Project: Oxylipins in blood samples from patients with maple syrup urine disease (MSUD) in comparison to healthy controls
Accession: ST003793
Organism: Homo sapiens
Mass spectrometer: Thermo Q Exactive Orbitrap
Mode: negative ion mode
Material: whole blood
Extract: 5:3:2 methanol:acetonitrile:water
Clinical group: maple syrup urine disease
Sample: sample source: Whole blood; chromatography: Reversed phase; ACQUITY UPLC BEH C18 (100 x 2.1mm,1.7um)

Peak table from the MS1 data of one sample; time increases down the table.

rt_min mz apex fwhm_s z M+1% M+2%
2.39 484.734 2.3e5 3 2 53 -
2.39 541.266 1.2e5 3 - - -
2.39 631.241 1.2e5 3 - - -
2.39 227.038 8.0e4 4 - - -
2.39 676.313 5.3e4 5 - - -
2.40 223.028 1.6e5 4 - - -
2.40 539.250 6.1e4 2 - - -
2.40 365.143 5.7e4 2 - - -
2.40 472.213 7.5e4 6 - - -
2.40 476.193 5.3e4 1 - - -
2.41 160.975 2.0e5 4 - - -
2.41 590.238 1.0e5 8 - - -
2.41 387.240 8.8e4 5 - - -
2.41 150.946 7.8e4 80 - - -
2.41 175.024 6.7e4 5 - - -
2.41 373.104 6.6e4 4 - - -
2.41 213.113 4.6e5 5 1 11 -
2.41 269.130 3.3e5 3 1 19 -
2.41 385.170 1.2e5 3 - - -
2.41 357.110 1.0e5 4 - - -
2.41 337.130 9.1e4 4 - - -
2.41 149.044 5.6e4 105 - - -
2.42 335.102 4.9e5 3 1 18 -
2.42 167.107 1.1e5 13 - - -
2.42 237.113 9.8e4 20 - - -
2.42 522.189 6.4e4 3 - - -
2.42 397.072 5.9e4 2 - - -
2.43 488.193 2.3e5 3 1 26 -
2.43 528.264 2.0e5 3 1 34 -
2.43 263.628 1.4e5 4 2 38 -
2.43 473.107 1.3e5 3 - - -
2.43 413.145 1.1e5 3 2 33 -
2.43 236.096 8.7e4 11 - - -
2.43 527.214 8.5e4 3 - - -
2.43 217.098 7.5e4 3 - - -
2.43 526.187 7.1e4 6 - - -
2.43 301.130 6.9e4 11 - - -
2.43 151.112 6.6e4 9 - - -
2.43 413.201 4.9e5 3 1 26 -
2.43 253.098 3.3e5 3 1 18 -
2.43 211.097 1.9e5 4 - - -
2.43 345.229 1.8e5 10 - - -
2.43 546.248 1.4e5 7 - - -
2.43 614.332 9.0e4 3 - - -
2.43 470.197 8.5e4 5 - - -
2.43 389.255 6.2e4 3 - - -
2.44 343.130 1.4e5 3 - - -
2.44 195.102 1.0e5 14 - - -
2.44 228.103 5.2e4 2 - - -
2.45 271.119 2.2e5 3 - - -
2.45 207.102 1.5e5 10 - - -
2.45 518.218 7.7e4 6 - - -
2.45 624.340 6.6e4 2 - - -
2.45 429.250 6.2e4 10 - - -
2.46 502.223 3.5e5 4 1 26 -
2.46 472.662 1.1e5 3 2 66 -
2.46 610.300 7.1e4 8 - - -
2.46 639.247 6.5e4 3 - - -
2.46 257.140 1.8e5 14 - - -
2.46 273.135 1.7e5 13 - - -
2.46 148.949 1.7e5 122 - - -
2.46 341.115 1.6e5 3 - - -
2.46 329.161 1.5e5 22 - - -
2.46 223.098 1.0e5 8 - - -
2.46 389.071 7.7e4 2 - - -
2.46 232.915 5.5e4 57 - - -
2.47 159.102 4.8e5 4 1 10 -
2.47 327.100 3.6e5 3 1 13 -
2.47 245.082 2.8e5 4 1 17 -
2.47 213.124 1.4e5 3 - - -
2.47 201.092 1.2e5 4 - - -
2.47 640.334 1.2e5 3 - - -
2.47 178.979 1.1e5 58 - - -
2.47 181.134 1.0e5 3 - - -
2.47 347.171 8.0e4 33 - - -
2.47 317.071 7.7e4 2 - - -
2.47 512.207 7.4e4 9 - - -
2.47 227.090 7.3e4 2 - - -
2.47 524.205 6.3e4 4 - - -
2.47 365.197 6.0e4 28 - - -
2.48 228.160 4.2e5 3 - - -
2.48 476.193 1.2e5 3 - - -
2.48 179.107 1.1e5 5 - - -
2.49 165.055 1.9e5 3 - - -
2.49 291.145 7.3e4 15 - - -
2.49 102.955 1.6e5 151 - - -
2.49 522.248 1.1e5 4 - - -
2.49 139.112 1.1e5 4 - - -
2.49 230.140 6.9e4 3 - - -
2.50 340.153 6.3e4 1 - - -
2.51 632.204 1.1e5 3 - - -
2.51 510.189 1.1e5 3 - - -
2.51 247.134 7.1e4 4 - - -
2.52 461.240 1.5e5 9 - - -
2.52 279.614 1.1e5 5 2 28 -
2.52 446.137 9.3e4 6 - - -
2.52 371.190 8.2e4 3 - - -
2.52 479.970 5.9e4 56 - - -
2.53 218.982 2.6e5 151 - - -
2.53 229.054 1.5e5 4 - - -
2.53 239.129 1.3e5 20 - - -
2.53 391.213 1.0e5 19 - - -
2.53 678.269 9.6e4 4 - - -
2.53 248.909 8.7e4 57 - - -
2.53 322.887 8.2e4 107 - - -
2.53 634.302 7.3e4 13 - - -
2.53 618.307 7.3e4 4 - - -
2.53 594.270 7.0e4 12 - - -
2.53 195.050 5.3e4 99 - - -
2.53 492.178 2.4e5 3 1 37 -
2.53 341.115 1.7e5 3 - - -
2.54 263.129 1.5e5 10 - - -
2.54 463.256 2.8e5 5 1 25 -
2.54 281.140 2.7e5 17 - - -
2.54 592.254 1.2e5 12 - - -
2.54 125.096 1.1e5 7 - - -
2.54 397.169 1.1e5 3 - - -
2.54 164.943 5.2e4 79 - - -
2.55 598.325 2.4e5 3 1 39 -
2.55 319.663 1.5e5 3 2 39 -
2.55 662.315 7.2e4 3 - - -
2.56 640.334 4.4e5 3 1 41 9
2.56 197.807 5.5e4 35 - - -
2.56 501.272 1.5e5 3 1 32 -
2.56 469.162 9.0e4 2 - - -
2.56 636.316 6.1e4 14 - - -
2.56 522.189 5.9e4 3 - - -
2.57 548.264 2.0e5 12 - - -
2.57 393.229 1.4e5 18 - - -
2.57 510.284 8.7e4 4 - - -
2.57 397.072 8.6e4 2 - - -
2.57 680.286 6.6e4 4 - - -
2.57 335.102 4.3e5 3 1 20 -
2.57 658.303 2.0e5 5 1 36 -
2.57 160.975 1.9e5 11 - - -
2.57 199.133 1.7e5 4 - - -
2.57 389.136 9.7e4 3 - - -
2.57 253.108 8.8e4 3 - - -
2.57 327.135 7.7e4 3 - - -
2.57 403.089 7.4e4 2 - - -
2.57 191.118 7.4e4 3 - - -
2.57 217.098 6.7e4 2 - - -
2.58 411.239 2.0e5 6 1 24 -
2.58 383.208 1.0e5 42 - - -
2.58 288.620 8.1e4 9 - - -
2.58 239.090 8.0e4 3 - - -
2.58 311.666 7.1e4 2 - - -
2.58 287.150 6.7e4 28 - - -
2.58 624.339 5.7e4 2 - - -
2.58 333.156 5.4e4 3 - - -
2.59 127.039 1.0e5 43 - - -
2.59 425.906 6.7e4 98 - - -
2.59 570.249 6.5e4 21 - - -
2.59 464.302 5.4e4 2 - - -
2.59 574.245 5.2e4 17 - - -
2.59 565.302 3.1e5 3 1 35 -
2.59 556.234 1.3e5 17 - - -
2.59 407.208 6.8e4 3 - - -
2.59 170.832 6.2e4 42 - - -
2.61 241.144 1.1e5 11 - - -
2.61 492.178 3.8e5 3 1 29 -
2.61 283.155 2.6e5 10 1 16 -
2.62 371.125 6.4e4 2 - - -
2.62 597.236 5.6e4 3 - - -
2.62 115.075 3.0e5 3 - - -
2.62 313.166 6.8e4 28 - - -
2.62 245.034 5.4e4 3 - - -
2.63 204.966 7.6e4 107 - - -
2.64 276.049 3.4e5 4 1 11 -
2.64 480.224 1.4e5 3 - - -
2.64 338.020 1.1e5 4 - - -
2.64 295.117 1.1e5 7 - - -
2.64 568.234 8.1e4 7 - - -
2.64 266.021 8.0e4 4 - - -
2.64 448.157 6.5e4 5 - - -
2.64 246.905 3.4e5 5 1 9 37
2.64 566.274 1.8e5 6 1 32 -
2.64 435.146 1.3e5 3 - - -
2.64 460.213 1.2e5 7 - - -
2.64 462.229 8.0e4 5 - - -
2.64 469.227 5.7e4 2 - - -
2.65 244.908 3.5e5 5 - - -
2.65 550.280 1.1e5 4 - - -
2.65 327.145 1.0e5 4 - - -
2.65 282.143 6.0e4 11 - - -
2.66 522.189 1.0e5 6 - - -
2.66 271.155 8.3e4 10 - - -
2.67 335.102 4.4e5 4 1 16 -
2.67 160.975 2.1e5 2 - - -
2.67 371.190 1.5e5 3 - - -
2.67 145.035 8.0e4 108 - - -
2.67 403.089 7.5e4 4 - - -
2.68 215.128 3.6e5 9 - - -
2.68 197.118 3.4e5 4 1 14 -
2.68 367.213 2.5e5 37 1 24 -
2.68 161.012 9.8e4 93 - - -
2.68 415.198 9.1e4 3 - - -
2.68 397.072 8.4e4 4 - - -
2.68 269.130 7.7e4 3 - - -
2.68 187.888 6.4e4 99 - - -
